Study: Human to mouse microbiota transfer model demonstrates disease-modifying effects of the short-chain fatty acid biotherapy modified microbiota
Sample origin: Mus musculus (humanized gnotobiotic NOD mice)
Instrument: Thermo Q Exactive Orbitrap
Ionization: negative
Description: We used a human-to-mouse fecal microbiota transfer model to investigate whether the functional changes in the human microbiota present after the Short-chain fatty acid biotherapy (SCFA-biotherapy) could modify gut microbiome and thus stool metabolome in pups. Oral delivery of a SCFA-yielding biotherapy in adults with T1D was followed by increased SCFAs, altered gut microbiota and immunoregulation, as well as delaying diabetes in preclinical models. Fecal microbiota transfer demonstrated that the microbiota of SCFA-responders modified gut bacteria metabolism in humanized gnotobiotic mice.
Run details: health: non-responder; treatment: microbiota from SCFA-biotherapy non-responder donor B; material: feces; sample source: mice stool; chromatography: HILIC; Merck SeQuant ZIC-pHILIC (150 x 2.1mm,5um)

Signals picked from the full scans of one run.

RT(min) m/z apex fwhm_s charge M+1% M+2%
15.14 149.0453 5.3e5 27 - - -
15.14 153.0170 3.5e5 17 - - -
15.14 357.1414 3.2e5 19 - - -
15.15 373.1594 7.2e5 16 - - -
15.15 403.1468 5.5e5 18 - - -
15.15 180.0593 5.2e5 22 - - -
15.15 213.0402 5.2e5 46 - - -
15.15 314.0865 5.0e5 17 - - -
15.15 261.0728 3.4e5 16 - - -
15.15 313.1517 2.7e5 20 - - -
15.17 378.1036 6.9e5 21 - - -
15.17 290.1008 4.2e5 17 - - -
15.18 332.1459 6.2e5 29 - - -
15.18 171.0297 3.9e5 23 - - -
15.18 218.0291 3.7e5 13 - - -
15.18 456.2494 3.2e5 46 - - -
15.20 247.0932 9.2e5 20 1 17 -
15.20 338.0879 3.3e5 13 - - -
15.20 241.0937 2.9e5 17 - - -
15.20 239.0665 2.7e5 22 - - -
15.21 479.1988 2.3e6 19 1 19 -
15.21 211.0011 1.7e6 22 - - -
15.21 245.0664 7.7e5 21 - - -
15.21 340.1087 3.9e5 10 - - -
15.24 265.0562 2.3e6 16 1 12 8
15.24 310.0674 3.0e5 15 - - -
15.26 154.0120 1.6e6 16 - - -
15.26 171.0061 1.2e6 14 1 20 -
15.26 413.1080 4.2e5 24 - - -
15.26 114.0195 3.6e5 25 - - -
15.26 221.0301 3.4e5 13 - - -
15.27 115.0034 7.4e5 25 - - -
15.27 190.0718 5.1e5 16 - - -
15.27 189.0402 5.1e5 28 - - -
15.27 190.0507 4.4e5 22 - - -
15.27 275.0766 4.1e5 14 - - -
15.27 253.0926 3.6e5 16 - - -
15.27 290.0438 3.1e5 19 - - -
15.29 159.0297 1.8e6 26 1 7 -
15.29 193.0174 9.9e5 23 - - -
15.29 321.1170 9.1e5 16 - - -
15.29 169.9859 6.3e5 15 - - -
15.29 375.1712 5.7e5 14 - - -
15.29 379.1715 3.7e5 32 - - -
15.29 187.9875 3.6e5 16 - - -
15.29 210.0516 2.9e5 15 - - -
15.29 297.0607 2.9e5 27 - - -
15.30 408.0957 6.2e5 15 - - -
15.30 115.0399 4.8e5 31 - - -
15.30 268.0491 3.7e5 17 - - -
15.30 266.0772 3.5e5 13 - - -
15.30 414.1983 3.3e5 52 - - -
15.32 217.0826 2.2e6 34 1 8 -
15.32 229.0463 7.0e5 15 - - -
15.32 187.0246 5.1e5 15 - - -
15.32 318.0822 4.9e5 21 - - -
15.32 356.1202 3.1e5 41 - - -
15.32 116.0628 3.0e5 8 - - -
15.32 126.0195 3.0e5 19 - - -
15.33 251.0228 1.8e6 20 - - -
15.33 334.0331 6.9e5 14 - - -
15.33 255.0720 5.6e5 16 - - -
15.33 284.0443 5.3e5 23 - - -
15.33 200.0674 5.1e5 14 - - -
15.33 157.0140 5.1e5 20 - - -
15.33 282.0662 4.6e5 20 - - -
15.33 204.0874 3.6e5 20 - - -
15.33 116.0784 3.0e5 11 - - -
15.35 218.0126 2.2e6 18 - - -
15.35 305.1351 1.4e6 19 1 15 -
15.35 198.0405 9.4e5 17 - - -
15.35 388.1474 4.3e5 21 - - -
15.35 486.0900 2.9e5 21 - - -
15.35 448.1557 2.7e5 12 - - -
15.36 243.0177 1.1e6 66 - - -
15.36 174.0618 3.9e5 12 - - -
15.36 281.0333 3.0e5 20 - - -
15.38 142.0508 9.2e5 31 - - -
15.38 131.0460 5.7e5 14 - - -
15.38 232.0823 4.1e5 16 - - -
15.38 174.0769 3.8e5 17 - - -
15.39 230.0302 1.7e6 15 - - -
15.39 323.0279 1.5e6 15 - - -
15.39 246.0439 8.7e5 21 - - -
15.39 116.0626 3.6e5 9 - - -
15.41 259.0455 1.5e6 19 1 13 -
15.41 202.0355 9.3e5 17 - - -
15.41 405.0705 8.6e5 17 1 24 -
15.41 286.0779 3.9e5 43 - - -
15.41 279.0172 2.7e5 31 - - -
15.42 243.0507 2.6e6 16 1 8 -
15.42 317.1098 1.7e6 16 - - -
15.42 336.0933 1.6e6 33 - - -
15.42 476.1514 6.6e5 16 - - -
15.42 307.1510 3.6e5 15 - - -
15.42 146.0821 3.5e5 12 - - -
15.42 377.1556 3.1e5 15 - - -
15.42 492.2686 3.1e5 65 - - -
15.44 102.0558 3.1e6 15 - - -
15.45 293.0992 9.4e5 15 - - -
15.45 337.0941 7.1e5 25 - - -
15.45 137.0535 6.3e5 14 - - -
15.45 182.0456 5.2e5 18 - - -
15.45 432.1984 4.5e5 16 - - -
15.45 194.0316 4.2e5 17 - - -
15.45 126.0031 3.8e5 17 - - -
15.45 434.2135 3.7e5 25 - - -
15.45 149.0339 3.2e5 14 - - -
15.47 206.9966 1.5e6 21 - - -
15.47 300.0842 1.5e6 24 - - -
15.47 99.0086 1.2e6 8 - - -
15.47 504.1628 2.8e5 15 - - -
15.47 413.1309 2.7e5 12 - - -
15.48 491.2656 8.8e5 69 - - -
15.48 356.0981 6.3e5 21 - - -
15.48 120.0665 3.9e5 19 - - -
15.48 225.0991 3.7e5 14 - - -
15.48 261.0918 3.4e5 19 - - -
15.48 404.1415 3.1e5 26 - - -
15.48 274.1512 2.8e5 23 - - -
15.50 402.1033 1.7e6 20 1 22 -
15.50 317.0540 1.4e6 14 1 9 -
15.50 242.0778 8.4e5 16 - - -
15.50 258.0380 6.8e5 15 - - -
15.50 244.0455 5.3e5 20 - - -
15.50 312.0949 4.1e5 18 - - -
15.50 183.0660 3.7e5 17 - - -
15.50 380.1191 3.5e5 25 - - -
15.50 377.0846 3.0e5 11 - - -
15.50 303.1196 3.0e5 25 - - -
15.50 385.0435 2.9e5 21 - - -
15.50 162.0408 2.9e5 17 - - -
15.51 319.1140 3.1e6 16 - - -
15.51 357.1043 9.5e5 38 - - -
15.51 293.0453 2.7e5 20 - - -
15.53 419.1300 3.1e6 20 - - -
15.53 274.1043 2.1e6 23 1 11 -
15.53 273.0611 1.3e6 77 - - -
15.53 117.0351 9.1e5 9 - - -
15.53 250.0931 6.3e5 18 - - -
15.53 166.0143 5.5e5 18 - - -
15.53 246.1455 3.7e5 16 - - -
15.53 329.0979 3.2e5 12 - - -
15.53 373.1361 2.7e5 16 - - -
15.54 90.9712 1.6e6 105 - - -
15.54 252.0543 1.2e6 14 - - -
15.54 289.1401 6.1e5 15 - - -
15.54 173.0929 4.5e5 17 - - -
15.54 500.1983 4.5e5 13 - - -
15.54 351.0384 2.9e5 32 - - -
15.56 165.0555 1.9e6 16 - - -
15.56 366.0495 1.2e6 26 1 16 -
15.56 306.0825 3.1e5 30 - - -
15.58 420.1335 5.9e5 19 1 25 -
15.58 189.0514 5.7e5 18 - - -
15.58 281.1251 5.7e5 15 - - -
15.58 320.1178 5.1e5 13 - - -
15.58 365.1557 3.4e5 28 - - -
15.59 192.0523 3.9e5 16 - - -
15.59 473.1497 3.4e5 17 - - -
15.59 208.0283 3.2e5 17 - - -
15.59 416.2140 2.9e5 19 - - -
15.61 117.0328 2.0e6 24 - - -
15.61 117.0036 1.8e6 4 - - -
15.61 258.1290 1.7e6 15 - - -
15.61 236.0772 9.2e5 22 - - -
15.61 433.1557 6.0e5 23 - - -
15.61 365.1197 4.1e5 70 - - -
15.61 210.0075 2.8e5 14 - - -
15.62 182.0127 1.8e6 15 - - -
15.62 285.1202 8.7e5 19 - - -
15.62 103.0399 3.0e5 20 - - -
15.62 270.0619 3.0e5 25 - - -
15.62 163.0254 2.9e5 10 - - -
15.62 264.0510 2.7e5 21 - - -
15.64 117.0278 2.4e6 14 - - -
15.64 117.0123 1.7e6 13 - - -
15.64 139.0011 1.2e6 20 - - -
15.64 279.1072 6.3e5 15 - - -
15.64 239.1146 2.8e5 20 - - -
15.65 195.0408 8.8e5 16 - - -
15.65 171.0409 7.6e5 13 - - -
15.65 272.0769 6.1e5 33 - - -
15.65 117.0521 3.6e5 14 - - -
15.65 448.1120 3.2e5 22 - - -
15.65 415.1713 2.9e5 50 - - -
15.67 154.9750 1.7e6 16 - - -
15.67 207.0156 7.7e5 16 - - -
15.67 336.1489 6.9e5 21 - - -
15.67 245.0329 5.4e5 16 - - -
15.67 471.0843 3.6e5 13 - - -
15.67 254.0594 3.1e5 14 - - -
15.67 227.0559 2.9e5 21 - - -
15.68 203.0672 9.2e5 21 - - -
15.68 172.9766 5.5e5 17 - - -
15.68 444.1805 3.4e5 21 - - -
15.68 389.0719 2.9e5 21 - - -
15.70 99.0086 2.5e6 16 - - -
15.70 273.1449 5.9e5 18 - - -
15.70 361.1244 3.2e5 16 - - -
15.70 343.0848 2.7e5 7 - - -
15.71 167.0347 2.6e6 16 1 9 -
15.71 317.1466 7.9e5 17 1 24 -
15.71 364.0726 3.4e5 7 - - -
15.71 156.9991 3.0e5 15 - - -
15.73 443.1777 1.5e6 25 - - -
15.73 346.0554 8.7e5 16 - - -
15.73 427.1043 3.3e5 13 - - -
15.74 117.0104 2.5e6 13 - - -
15.74 90.9712 1.6e6 6 - - -
15.74 229.0827 3.1e5 16 - - -
15.74 239.0769 3.0e5 23 - - -
15.76 129.0191 2.4e6 17 1 6 -
15.76 251.0558 7.0e5 16 - - -
15.76 222.0770 4.9e5 17 - - -
15.76 404.1306 3.3e5 14 - - -
15.76 364.1717 3.2e5 12 - - -
15.76 470.1485 3.2e5 29 - - -
15.76 194.9903 2.7e5 11 - - -
15.77 322.1141 8.5e5 20 - - -
15.77 210.0517 5.6e5 12 - - -
15.77 117.0366 4.6e5 5 - - -
15.79 90.9711 1.5e6 4 - - -
15.79 313.1401 1.5e6 22 1 24 -
15.79 347.1205 6.1e5 25 - - -
15.79 460.2035 3.3e5 16 - - -
15.80 305.0875 2.7e6 17 1 14 -
15.80 111.0085 1.3e6 14 - - -
15.80 369.1660 8.6e5 15 1 28 -
15.80 154.0508 7.6e5 17 - - -
15.80 154.9984 6.8e5 14 - - -
15.80 468.1483 4.7e5 24 - - -
15.82 210.9916 2.1e6 13 - - -
15.82 405.1143 1.4e6 17 1 18 -
15.82 266.0880 6.1e5 16 - - -
15.82 343.0880 4.5e5 13 - - -
15.82 210.9649 4.3e5 14 - - -
15.82 181.0504 3.8e5 17 - - -
15.82 232.0456 3.4e5 17 - - -
15.82 389.1269 3.4e5 47 - - -
15.83 223.0280 1.6e6 16 1 10 -
15.83 315.0710 4.3e5 21 - - -
15.83 365.0987 3.3e5 17 - - -
15.85 131.0824 2.5e6 15 1 5 -
15.85 315.1308 2.5e6 17 1 14 -
15.85 296.0883 1.8e6 24 1 12 -
15.85 241.0022 6.1e5 20 - - -
15.85 163.0398 5.3e5 15 - - -
15.85 322.0773 5.0e5 22 - - -
15.85 212.0440 4.7e5 14 - - -
15.85 259.0819 4.4e5 21 - - -
15.85 204.9810 3.8e5 65 - - -
15.87 233.0776 1.1e6 24 - - -
15.88 286.0691 1.0e6 13 - - -
15.88 196.0703 3.7e5 14 - - -
15.90 166.0144 9.4e5 14 1 10 -
15.90 230.0667 6.2e5 18 - - -
15.90 299.0989 5.4e5 29 - - -
15.90 122.0246 4.2e5 16 - - -
15.90 301.1031 3.5e5 24 - - -
15.91 374.1318 6.3e5 21 1 24 -
15.93 104.0352 3.0e6 14 1 4 -
15.93 321.1304 9.1e5 32 - - -
15.94 108.0423 3.1e5 13 - - -
15.96 271.1047 1.5e6 16 1 11 -
15.96 218.0126 8.2e5 16 - - -
15.96 363.0918 3.3e5 23 - - -
15.97 181.0141 8.4e5 19 - - -
15.97 263.0770 3.6e5 18 - - -
15.99 221.0666 5.0e5 49 - - -
15.99 255.0718 3.3e5 25 - - -
15.99 293.1354 3.1e5 14 - - -
15.99 171.0298 2.8e5 19 - - -
16.00 223.0455 7.8e5 39 - - -
16.00 342.1122 4.8e5 34 - - -
16.00 323.1340 3.5e5 15 - - -
16.02 446.1886 8.2e5 20 - - -
16.02 391.1715 4.1e5 19 - - -
16.03 339.1094 5.6e5 14 - - -
16.03 282.0647 4.5e5 18 - - -
16.03 346.1261 2.7e5 19 - - -
16.05 322.0443 3.2e5 13 - - -
16.07 349.1612 9.8e5 47 - - -
16.07 160.0250 7.8e5 18 - - -
16.07 228.1715 6.5e5 23 - - -
16.07 195.0297 3.3e5 17 - - -
16.08 484.1679 3.1e5 43 - - -
16.10 291.0721 1.4e6 17 1 9 -
16.10 216.1351 1.0e6 19 1 13 -
16.10 265.0565 6.1e5 15 - - -
16.10 267.0508 5.3e5 19 - - -
16.10 217.0353 4.7e5 19 - - -
16.10 237.0072 3.8e5 19 - - -
16.10 281.1253 2.9e5 14 - - -
16.10 246.1458 2.7e5 17 - - -
16.11 293.0451 5.9e5 14 - - -
16.11 228.0624 4.8e5 21 - - -
16.11 244.1413 4.7e5 21 - - -
16.11 379.0638 3.7e5 31 - - -
16.11 205.0351 3.5e5 45 - - -
16.11 259.0238 2.9e5 25 - - -
16.11 258.0614 2.8e5 19 - - -
16.13 232.0284 1.0e6 18 1 13 -
16.13 303.0945 5.2e5 14 - - -
16.14 246.0730 9.4e5 16 - - -
16.14 289.1395 4.5e5 20 1 16 -
16.14 360.0652 3.1e5 18 - - -
16.14 229.0116 2.8e5 19 - - -
16.16 255.0508 5.1e5 20 - - -
16.16 240.0512 4.7e5 16 - - -
16.16 179.0272 3.1e5 18 - - -
16.17 286.0603 1.3e6 17 1 9 -
16.17 432.1734 7.7e5 47 - - -
16.19 359.0616 1.9e6 19 - - -
16.19 219.0620 4.4e5 19 - - -
16.20 284.0234 4.8e5 17 1 20 -
16.20 321.0868 3.2e5 19 - - -
16.22 327.1570 5.6e5 15 1 22 -
16.22 333.0593 4.0e5 14 - - -
16.24 461.1886 8.1e5 66 - - -
16.24 332.1109 4.4e5 29 - - -
16.25 132.0665 1.9e6 14 1 7 -
16.27 145.0141 1.3e6 36 1 8 -
16.27 333.0824 1.1e6 22 1 15 -
16.30 307.1145 1.4e6 19 - - -
16.30 167.9971 9.6e5 14 - - -
16.31 332.1460 1.7e6 19 1 13 -
16.31 293.0991 7.1e5 25 - - -
16.31 343.0891 5.8e5 16 1 16 -
16.33 430.1013 4.4e5 21 1 19 -
16.34 145.0617 7.9e5 19 - - -
16.34 286.0783 2.9e5 40 - - -
16.34 398.1314 2.7e5 16 - - -
16.36 323.1456 1.2e6 26 - - -
16.39 247.0307 3.3e5 14 - - -
16.39 168.0301 2.7e5 37 - - -
16.41 433.1816 1.2e6 23 1 26 -
16.41 163.0246 6.5e5 29 - - -
16.41 230.0303 6.3e5 15 - - -
16.41 325.0921 5.1e5 16 - - -
16.41 232.1300 5.0e5 14 - - -
16.41 352.0880 4.6e5 29 1 18 -
16.41 437.1408 4.3e5 18 1 20 -
16.41 381.2139 4.3e5 19 - - -
16.41 345.0936 4.0e5 24 - - -
16.41 300.0125 3.0e5 17 - - -
16.42 262.0565 2.3e6 18 1 11 -
16.42 282.1070 3.8e5 14 - - -
16.44 315.1308 2.1e6 18 1 14 -
16.44 288.1400 6.5e5 16 - - -
16.44 130.5247 3.3e5 13 - - -
16.45 178.0719 1.6e6 17 1 8 -
16.45 322.0774 8.2e5 18 1 21 -
16.45 189.0038 3.4e5 17 - - -
16.47 102.9963 3.9e5 7 - - -
16.47 103.0092 3.2e5 9 - - -
16.47 122.0246 2.9e5 21 - - -
16.48 298.0809 1.6e6 14 1 10 10
16.51 327.0830 1.3e6 15 1 18 -
16.53 261.1452 4.5e5 18 - - -
16.54 276.0721 1.6e6 21 - - -
16.54 295.1295 5.6e5 15 1 17 -
16.54 421.0981 2.7e5 17 - - -
16.56 90.9712 1.5e6 67 - - -
16.56 389.1313 5.0e5 17 - - -
16.57 203.0670 1.1e6 16 1 8 -
16.57 364.1721 5.8e5 27 - - -
16.57 367.1981 4.7e5 17 1 24 -
16.57 270.0732 4.1e5 14 - - -
16.57 312.0966 3.3e5 14 - - -
16.59 290.0871 3.7e5 32 - - -
16.61 503.1609 1.4e6 43 1 23 7
16.61 274.1044 8.4e5 19 - - -
16.61 202.1194 5.2e5 17 - - -
16.61 161.0089 3.3e5 14 - - -
16.61 177.9312 2.8e5 40 - - -
16.61 251.1398 2.7e5 17 - - -
16.62 274.1406 1.7e6 17 1 12 -
16.62 187.0245 5.0e5 13 - - -
16.62 469.2032 5.0e5 26 1 25 -
16.64 133.0035 3.1e5 15 - - -
16.65 353.0719 2.9e6 24 1 17 -
16.65 200.9417 6.9e5 66 - - -
16.65 135.0182 6.9e5 14 - - -
16.65 243.0507 4.8e5 16 - - -
16.65 347.1094 4.7e5 17 - - -
16.65 133.0301 4.6e5 8 - - -
16.65 360.1161 4.0e5 16 - - -
16.65 132.9946 3.3e5 12 - - -
16.65 133.0224 3.2e5 7 - - -
16.65 133.0009 2.8e5 12 - - -
16.67 162.9473 1.1e6 66 - - -
16.67 331.1621 2.8e5 20 - - -
16.68 138.9413 1.1e6 89 - - -
16.68 238.8589 7.2e5 33 - - -
16.68 170.9698 3.3e5 13 - - -
16.70 220.8869 2.1e6 50 - - -
16.70 280.0127 6.1e5 14 - - -
16.71 236.8609 3.1e6 39 - - -
16.73 336.8182 5.0e5 30 - - -
